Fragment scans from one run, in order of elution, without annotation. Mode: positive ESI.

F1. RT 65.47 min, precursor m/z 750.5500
m/z;int [%]
184.0014;7
184.9418;2
266.2969;2
359.2448;7
361.2495;17
364.2412;100
365.2276;7
366.3283;4
387.2494;50
390.2418;62
392.2868;25
609.5312;18
626.5464;6
707.5052;6
732.5362;35
733.6116;2

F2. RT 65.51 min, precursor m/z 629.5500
m/z;int [%]
145.0655;3
159.1355;2
163.0658;3
173.0561;2
175.1017;3
187.1362;3
189.0926;3
201.0862;3
267.1713;7
270.2406;3
271.1788;9
289.1840;6
327.2440;4
341.2744;100
342.2659;37
343.2644;21
345.2576;27
346.3690;3
555.5402;3
573.3969;3
611.4840;6
612.5189;5

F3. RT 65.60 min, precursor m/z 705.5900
m/z;int [%]
184.0120;100
184.9933;7
186.0698;3
564.5922;4
579.3877;13
687.6540;10

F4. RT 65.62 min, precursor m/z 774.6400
m/z;int [%]
183.9946;100
184.9551;5
385.2193;8
390.2368;21
589.5793;2
633.5800;13
731.5000;12
732.5792;4
756.5920;4

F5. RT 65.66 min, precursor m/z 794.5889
m/z;int [%]
184.0268;100
184.9917;4
495.4414;21
507.4401;3
509.4930;7
521.5150;22
522.4379;3
523.5266;49
535.5221;17
537.5084;10
549.5240;35
551.5043;5
563.6086;4
577.5528;8
614.7228;4
653.5995;79
670.7006;3
735.5878;40
736.5992;3
776.5253;4
777.8124;8
794.5944;12

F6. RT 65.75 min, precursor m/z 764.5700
m/z;int [%]
184.0123;28
185.0325;7
186.0921;5
378.3298;23
387.2604;10
404.3702;2
465.3387;3
493.4197;9
521.3329;6
547.5905;2
578.6132;4
579.5584;18
605.6088;4
623.5257;100
627.6387;3
640.6844;2
705.5316;8
721.5811;5
729.3591;3
746.7109;11
747.5202;8

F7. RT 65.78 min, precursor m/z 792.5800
m/z;int [%]
184.0206;58
184.8874;2
493.5101;4
519.5015;7
521.4797;26
523.5345;17
535.5373;4
547.4768;7
549.5638;7
551.5916;3
605.6136;7
606.6083;10
607.5977;50
612.7630;5
651.5522;100
733.5743;13
734.5286;2
749.5848;3
774.5803;4
775.6479;4

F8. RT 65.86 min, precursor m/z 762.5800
m/z;int [%]
183.9912;100
184.9890;26
185.9897;10
378.2175;4
577.5112;22
621.5868;3

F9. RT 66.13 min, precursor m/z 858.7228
m/z;int [%]
183.9941;100
184.9740;5
282.9818;11
549.4845;3
559.5678;3
561.5206;3
563.5402;3
573.5563;3
577.5104;8
585.5652;5
587.5557;3
589.5312;3
594.4733;3
599.4949;5
601.5888;3
603.5271;4
673.5793;3
696.6815;3
799.5039;2
823.8374;3
841.7236;17
858.7197;4

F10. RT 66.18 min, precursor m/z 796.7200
m/z;int [%]
183.9908;24
459.2515;24
495.4371;19
496.4320;51
497.4502;45
521.4535;14
522.4637;49
523.4612;86
524.4651;53
525.4714;53
537.4750;7
549.4903;18
550.4910;73
551.4923;100
552.4122;3
577.7328;4
578.5566;16
579.5186;26
655.5753;12
737.5345;14
738.5331;3
779.6633;29

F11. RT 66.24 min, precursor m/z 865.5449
m/z;int [%]
339.9626;11
473.4700;57
491.5052;100
806.6582;5
847.3611;2
848.5264;12

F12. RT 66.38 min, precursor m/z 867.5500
m/z;int [%]
333.3464;3
340.0228;14
341.0569;8
341.9442;8
473.5093;45
474.5480;36
475.5212;54
491.5193;86
492.5432;58
493.5172;100
585.4128;5
607.5815;2
611.6156;2
682.7091;3
782.6030;48
807.6548;9
808.6806;19
848.7932;4
849.7578;10
850.6550;24

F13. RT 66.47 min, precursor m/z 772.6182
m/z;int [%]
184.0037;100
184.9481;3
433.2853;2
459.3533;2
460.2535;2
504.4009;2
517.4470;4
545.4507;6
600.4469;3
631.5661;23
713.5941;2
729.5146;13
730.5438;3
754.5316;3
755.6510;2

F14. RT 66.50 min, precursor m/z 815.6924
m/z;int [%]
183.9949;100
184.9613;5
629.6027;3
630.5596;20
674.5845;2
675.5857;2
756.5042;7
757.5206;12
797.6640;24
798.7490;3
799.6577;3
815.6912;7

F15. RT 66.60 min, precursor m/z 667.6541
m/z;int [%]
282.3376;8
283.2899;19
309.1754;15
310.2508;9
311.2205;27
314.3616;5
341.3527;5
363.7752;8
521.3862;6
543.5905;81
544.4594;40
545.0891;7
547.1309;10
554.4667;8
585.4911;6
607.5588;5
610.4328;15
611.4840;46
636.9921;6
649.6540;100
650.6896;9
659.1946;44

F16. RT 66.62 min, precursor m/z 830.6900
m/z;int [%]
184.0077;100
184.8980;3
573.5006;6
574.5463;8
601.5518;3
602.6297;3
631.6463;2
645.6605;4
647.5663;3
668.7195;7
689.6685;36
705.6249;5
771.5337;11
772.5438;4
812.7508;5
813.6958;6

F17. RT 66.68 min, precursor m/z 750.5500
m/z;int [%]
184.0199;7
185.1261;2
266.2587;2
359.2457;7
361.2407;14
364.2310;100
365.3083;8
366.2290;3
386.2674;3
387.2601;43
390.2478;67
392.2677;22
609.5499;16
626.5361;5
707.5711;4
732.5524;28
733.5560;2

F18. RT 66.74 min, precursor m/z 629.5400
m/z;int [%]
161.1459;2
163.0632;3
173.1426;3
174.9871;2
201.0982;3
203.0867;3
215.1193;2
267.2565;5
270.1862;3
271.2049;11
289.2052;7
327.2245;3
339.2812;3
341.2640;100
342.2831;39
343.2620;21
345.2584;23
346.3611;3
395.3071;2
555.5411;2
611.5211;4
612.5633;3

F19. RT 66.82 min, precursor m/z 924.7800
m/z;int [%]
293.1683;4
294.1641;3
311.1842;6
312.2090;6
313.2007;4
575.5980;5
577.5557;34
578.5453;100
579.5389;94
601.5592;4
603.5450;2
623.5735;4
624.5250;12
625.5443;24
627.4949;3
649.5281;2
650.5552;12
651.5542;16
653.5867;4
889.8472;6
907.7853;92

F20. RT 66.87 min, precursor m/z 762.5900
m/z;int [%]
184.0158;100
184.9893;29
185.9937;10
378.2698;4
577.5224;29
621.6345;3
744.6204;3

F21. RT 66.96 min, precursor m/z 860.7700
m/z;int [%]
184.0242;6
282.9665;2
547.5043;5
549.4944;2
561.5031;100
562.2072;4
563.5126;16
575.5067;74
576.1650;3
577.5242;4
587.5408;12
589.5331;87
590.1555;4
601.5412;10
603.5607;28
615.5676;3
825.7873;4
843.7650;45

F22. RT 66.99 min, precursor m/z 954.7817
m/z;int [%]
351.3191;2
352.2670;2
604.6373;1
609.5316;16
611.6265;1
625.5095;7
626.5486;17
627.4053;1
649.6538;1
650.6311;2
670.6118;1
671.5315;8
672.5247;26
673.6111;5
697.6016;11
698.6372;1
818.6712;3
872.4971;1
895.8182;1
937.1271;3
937.9138;8
954.7734;100

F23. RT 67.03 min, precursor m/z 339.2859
m/z;int [%]
81.0773;14
97.0849;17
109.0708;13
111.1043;11
121.0764;21
123.1332;12
125.1353;7
135.1501;26
137.1730;6
149.1328;16
151.1599;8
163.1232;14
165.1988;8
191.1799;9
247.2094;53
265.2141;100
266.2131;7
283.1930;8
303.2995;30
304.2869;32
321.2860;68
322.3026;57

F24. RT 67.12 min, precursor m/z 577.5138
m/z;int [%]
123.1218;2
135.1066;3
137.0503;2
149.1140;2
151.1627;2
163.1177;2
165.0720;2
219.2335;2
221.1806;2
237.2240;4
239.1766;19
247.1601;8
255.1883;2
265.1971;36
313.2489;4
321.2220;11
341.3543;2
503.4703;7
521.4667;2
559.4866;2
569.0095;2
577.5183;100

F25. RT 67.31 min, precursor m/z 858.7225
m/z;int [%]
184.0127;100
184.9282;4
282.9804;12
575.5288;15
576.5158;14
577.5183;7
594.5690;4
599.5942;6
603.5475;9
604.5485;13
717.6636;2
799.6227;2
839.9050;4
840.8154;5
841.8306;4

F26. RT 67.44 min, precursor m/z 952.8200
m/z;int [%]
313.2926;3
314.1857;2
603.5374;7
604.5614;22
605.5655;23
651.5481;9
652.5712;29
653.5690;41
917.9423;6
935.8243;100

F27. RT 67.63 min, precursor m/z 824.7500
m/z;int [%]
523.5292;34
524.5223;96
525.5181;88
549.5302;26
550.5280;87
551.5284;100
552.5524;12
553.5404;11
577.5631;21
578.5697;78
579.5471;94
806.7844;3
807.7506;25

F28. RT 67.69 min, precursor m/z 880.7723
m/z;int [%]
183.9978;2
311.2238;5
535.5144;100
536.3778;2
575.5547;2
576.5222;3
579.6653;3
597.5044;25
598.4945;32
599.5245;6
600.6286;4
607.5802;2
609.5345;13
621.6042;8
623.5155;17
624.5945;6
625.5475;10
626.5400;15
821.6666;13
863.7494;46
880.7689;90

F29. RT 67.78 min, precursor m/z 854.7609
m/z;int [%]
311.1981;5
509.5002;100
510.1850;3
549.5221;4
550.5785;3
571.5007;40
572.4956;28
573.5081;7
577.5508;4
595.4709;4
597.5021;46
598.4951;19
599.5115;33
600.5133;21
601.4849;5
609.5256;14
625.6187;6
626.5640;3
795.7230;7
796.6825;3
837.7652;32
854.7601;95

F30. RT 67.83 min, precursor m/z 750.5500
m/z;int [%]
184.0272;6
266.2939;2
359.2524;5
361.3210;14
364.2367;100
365.1749;6
366.3367;2
387.2690;39
390.2467;54
392.2714;25
609.5759;16
626.6198;4
707.6232;2
732.6636;25
733.6086;2

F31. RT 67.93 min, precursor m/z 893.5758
m/z;int [%]
339.9530;10
501.5207;67
519.5194;100
563.5111;3
608.6888;2
609.6829;2
611.5518;7
625.5588;2
636.6484;4
637.4745;3
762.6697;3
808.6492;3
876.0384;5
876.7103;5

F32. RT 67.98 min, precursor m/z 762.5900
m/z;int [%]
183.9982;100
184.9913;25
186.0095;10
378.2958;4
577.5279;20
621.6072;3

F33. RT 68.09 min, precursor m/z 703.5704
m/z;int [%]
183.9942;100
339.2473;5
340.2432;6
364.2340;19
365.2163;17
685.5677;23

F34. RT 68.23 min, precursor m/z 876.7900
m/z;int [%]
289.3084;2
290.3090;2
551.5063;9
552.5366;20
553.5479;15
573.5684;2
574.5162;8
575.5358;21
576.5444;38
577.5455;79
578.5402;28
579.5593;33
601.5571;12
602.5641;47
603.5598;72
604.5259;16
605.5677;22
630.5580;5
631.6088;8
841.7585;18
859.7587;100
860.6542;2

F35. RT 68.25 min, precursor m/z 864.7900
m/z;int [%]
549.5407;2
550.5131;10
551.5035;9
563.5469;28
564.5560;92
565.5386;100
576.5283;3
577.5688;19
578.5551;53
579.5555;60
589.5407;10
590.5604;45
591.5520;59
592.5793;8
593.5573;11
603.5327;4
604.5562;15
605.5646;19
618.5866;3
619.5916;5
846.9585;2
847.8171;44

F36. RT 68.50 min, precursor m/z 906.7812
m/z;int [%]
282.9879;4
286.9676;4
573.4665;3
574.5353;5
577.6354;4
600.5605;7
604.5535;9
605.6038;18
606.5527;24
607.6318;24
622.6654;6
623.5430;22
624.5759;10
625.5389;6
646.6325;6
647.4855;9
649.5470;63
650.5047;22
847.7310;16
888.9443;5
889.8210;16
906.7934;100

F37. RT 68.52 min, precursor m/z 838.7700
m/z;int [%]
524.4738;4
525.5645;5
537.4965;18
538.5169;44
539.5118;46
550.5048;10
551.5054;23
552.5208;33
553.5089;34
563.5454;23
564.5263;84
565.5219;100
566.4937;7
567.5406;7
577.5582;7
578.5461;31
579.5426;41
592.5566;9
593.5714;13
653.5504;18
779.6209;6
821.7636;20

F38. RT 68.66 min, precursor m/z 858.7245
m/z;int [%]
184.0067;100
185.0316;5
282.9675;15
510.4974;4
511.5796;4
535.5649;3
559.5724;4
561.4922;11
575.5712;3
577.5286;9
585.6550;3
587.6600;11
594.5704;3
599.5747;11
600.5530;4
601.6050;8
603.5441;11
613.6183;7
673.6091;5
799.4181;4
840.6629;6
841.7935;57

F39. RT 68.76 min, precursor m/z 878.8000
m/z;int [%]
550.5237;2
551.5076;2
577.5679;27
578.5605;93
579.5255;100
603.5789;9
604.5601;35
605.5483;45
861.8005;28

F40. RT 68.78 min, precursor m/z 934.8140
m/z;int [%]
282.9724;11
286.9617;5
311.3169;4
589.5739;72
590.4632;3
611.4781;5
624.5997;6
625.6296;9
626.5122;9
627.5820;6
635.6769;13
650.6249;9
651.6313;21
652.6664;25
653.4565;5
658.8106;3
673.6692;4
674.6074;20
675.5922;16
917.1199;9
917.8215;64
934.8147;100

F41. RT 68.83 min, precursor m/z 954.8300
m/z;int [%]
605.6710;6
606.5854;26
607.5710;19
626.6355;3
627.5873;4
631.6232;2
632.6786;2
651.6615;3
652.6271;15
653.5634;22
654.5721;15
655.5675;18
681.6661;2
919.8521;4
937.8573;100

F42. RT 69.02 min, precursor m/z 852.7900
m/z;int [%]
524.5206;3
550.5491;4
551.5450;23
552.5325;59
553.5197;47
577.5610;32
578.5424;100
579.5273;92
606.6554;5
607.5662;5
834.7706;4
835.7850;12

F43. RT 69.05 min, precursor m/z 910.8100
m/z;int [%]
282.9317;17
313.2918;5
314.1898;5
563.5849;5
564.5618;10
565.6066;6
579.5886;5
580.6040;10
625.5269;9
626.5786;19
627.5511;17
628.5264;22
629.6861;2
649.4725;20
650.5382;100
651.5457;7
652.6676;3
653.6459;7
654.5294;12
668.6208;3
892.7407;13
893.8184;23

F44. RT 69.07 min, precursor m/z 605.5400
m/z;int [%]
135.0673;9
137.0441;5
149.0615;7
151.0562;6
163.0842;5
165.0784;5
247.2037;24
248.2176;8
249.2114;7
265.2123;100
266.2194;43
267.2227;33
293.2488;9
321.2281;21
322.2422;9
323.2621;8
339.2341;5
340.2515;10
341.2768;12
530.5245;9
531.5101;22
549.5342;5

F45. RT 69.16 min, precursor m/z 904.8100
m/z;int [%]
576.5847;2
577.5366;4
578.5351;6
579.5479;5
601.5199;3
602.5476;9
603.5647;34
604.5626;92
605.5894;100
606.5862;7
607.5972;5
630.6516;6
631.6110;8
632.5840;2
633.6586;3
869.8182;5
887.8300;55

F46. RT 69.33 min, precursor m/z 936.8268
m/z;int [%]
283.0246;5
293.2442;4
520.4278;4
587.5961;4
589.6214;42
591.5797;15
597.6697;3
606.3528;4
629.5843;4
637.5806;6
651.3290;7
652.6880;15
653.6860;8
654.5659;9
656.7887;3
663.7766;4
676.6207;32
677.6293;21
805.8221;3
876.6986;4
918.2609;5
919.8627;100

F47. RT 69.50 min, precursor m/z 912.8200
m/z;int [%]
283.0847;30
341.3223;7
563.5732;13
564.5751;16
565.5923;17
591.6202;8
605.4092;7
606.6940;20
612.5904;8
613.6366;7
627.6648;44
628.5861;95
629.6556;12
630.7128;34
631.5981;17
639.6438;7
651.6971;18
652.5529;84
653.4727;11
656.6270;10
894.7981;78
895.9728;100

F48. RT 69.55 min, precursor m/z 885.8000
m/z;int [%]
283.0222;4
537.5510;20
538.5343;32
563.6161;3
564.5820;8
601.5211;4
603.6101;6
611.5303;7
612.5363;16
625.6301;8
626.5883;5
628.6221;4
629.6232;4
867.8402;6
868.8061;100

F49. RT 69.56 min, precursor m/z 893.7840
m/z;int [%]
295.2924;3
313.2202;14
369.2479;5
563.5750;100
564.4484;3
577.5496;3
578.5562;4
579.5648;7
580.5401;5
592.5795;7
593.5639;11
594.5673;9
605.6011;3
606.6518;2
611.5703;47
619.6166;4
620.6008;4
637.5818;6
651.5762;25
653.5823;16
875.8294;8
876.8347;6

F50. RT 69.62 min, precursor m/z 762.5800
m/z;int [%]
184.0163;100
185.0224;27
186.0224;11
378.3062;5
577.5636;22
621.5300;4

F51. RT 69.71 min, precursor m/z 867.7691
m/z;int [%]
295.1913;3
313.2101;14
369.2243;4
537.5352;100
567.5253;2
579.5688;2
580.6088;2
593.5472;4
594.5729;3
611.5560;49
625.5316;17
627.5493;15
639.6009;3
782.5878;3
849.7805;7

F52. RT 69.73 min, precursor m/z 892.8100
m/z;int [%]
563.5554;5
564.5981;5
565.5344;5
577.5508;11
578.5571;35
579.5663;32
589.5688;4
590.5635;16
591.5609;41
592.5714;85
593.5743;100
603.5831;6
604.5830;23
605.5820;33
606.5761;18
607.5861;18
617.6383;6
618.5914;18
619.5932;30
761.6909;4
875.8260;42
892.8065;21

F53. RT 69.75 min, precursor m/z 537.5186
m/z;int [%]
99.0930;9
123.0966;9
127.1616;10
137.0596;7
141.1440;18
155.1512;19
183.1069;11
225.1834;38
239.1720;16
257.2066;9
263.2759;23
281.1800;97
282.2003;20
285.2045;8
297.2041;21
307.3808;7
308.3252;11
309.3432;12
504.0923;19
505.0904;12
520.0375;100
521.1493;33

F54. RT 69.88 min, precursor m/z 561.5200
m/z;int [%]
121.0970;6
123.1292;6
135.0392;14
137.0723;6
149.1543;8
163.0683;11
177.1820;8
179.1454;4
191.1469;9
193.2101;4
205.1767;6
219.2070;13
233.2335;6
237.1753;11
247.2262;6
279.2711;12
289.2387;37
295.1676;10
305.2123;10
307.2557;100
543.6133;12
561.5267;16

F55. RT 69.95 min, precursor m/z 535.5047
m/z;int [%]
121.0631;12
123.1413;18
135.0715;25
137.1093;13
141.0761;14
149.0917;12
155.0681;19
163.1338;10
169.1404;10
177.0991;15
219.1710;15
225.2261;29
237.1678;21
263.2953;19
269.2856;16
281.2592;66
289.2794;58
295.2524;19
307.2996;100
503.1908;16
519.0414;57
527.0425;18

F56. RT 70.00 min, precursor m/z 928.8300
m/z;int [%]
315.2448;5
341.2388;2
579.5194;31
605.5523;25
627.5332;36
629.5319;11
655.5644;27
893.8494;6
911.8163;100

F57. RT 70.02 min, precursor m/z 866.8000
m/z;int [%]
537.4979;3
551.5474;9
552.5111;18
553.5132;20
563.5822;9
564.5352;31
565.5511;59
566.5449;72
567.5566;71
577.5554;16
578.5503;60
579.5431;73
580.5580;19
581.5568;23
591.5309;19
592.5488;73
593.5513;100
606.6981;8
607.5405;7
782.7289;6
848.6110;3
849.8010;29

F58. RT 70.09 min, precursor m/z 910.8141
m/z;int [%]
283.0139;4
578.6604;2
599.4907;5
600.5198;11
601.3419;1
604.5638;1
605.5959;1
606.6528;3
625.5458;4
626.5478;8
627.5427;12
628.5403;24
629.5944;2
632.7144;1
649.5235;2
650.5418;13
651.6191;2
653.6109;5
654.5452;10
892.6965;1
893.8767;2
910.8214;100

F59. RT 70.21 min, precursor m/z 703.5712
m/z;int [%]
184.0083;100
184.8833;3
339.3255;3
340.3076;4
364.2315;16
365.2390;14
685.5656;19

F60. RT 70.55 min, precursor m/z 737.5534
m/z;int [%]
184.0633;72
185.0902;15
186.2370;14
263.3054;100
265.3270;16
321.2161;17
340.7531;10
455.3225;10
473.7520;10
475.5770;20
509.6813;9
519.2592;14
591.6874;9
601.6619;10
602.7389;10
613.6127;53
639.5988;15
663.5485;45
679.6445;16
702.6934;12
719.5499;31
720.4288;19

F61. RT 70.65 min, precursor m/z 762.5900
m/z;int [%]
184.0300;100
185.0161;25
186.0557;12
378.2134;3
577.5780;14
744.6412;2

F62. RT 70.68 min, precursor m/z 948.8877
m/z;int [%]
313.2086;17
603.6393;46
617.6653;47
618.7007;49
620.5588;17
624.6382;15
635.6378;19
639.6338;23
648.6941;18
649.6081;22
651.5243;28
653.5613;26
663.7642;22
665.6505;33
666.6931;43
667.6178;46
677.7075;17
692.9698;20
694.7211;17
930.8052;46
931.7544;64
948.8957;100

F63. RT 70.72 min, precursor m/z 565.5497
m/z;int [%]
123.0614;14
127.1494;12
137.1164;10
141.0234;16
155.1263;25
169.2138;36
183.1886;20
197.2485;14
225.2113;20
235.2580;9
239.2480;50
253.2769;45
267.2930;11
281.2851;60
291.2961;22
297.2829;18
299.2258;10
308.3858;13
309.2775;100
325.3131;21
547.5163;33
548.4518;14

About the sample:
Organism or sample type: Homo sapiens
Mass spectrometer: LTQ Orbitrap Velos
Preparation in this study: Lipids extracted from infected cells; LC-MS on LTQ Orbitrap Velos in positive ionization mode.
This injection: time: 72 h post-infection; material: cells; strain: 2B4; dose: MOI 5; method: lipidomics, positive ionization, LTQ Orbitrap Velos; treatment: mock infection
Dataset: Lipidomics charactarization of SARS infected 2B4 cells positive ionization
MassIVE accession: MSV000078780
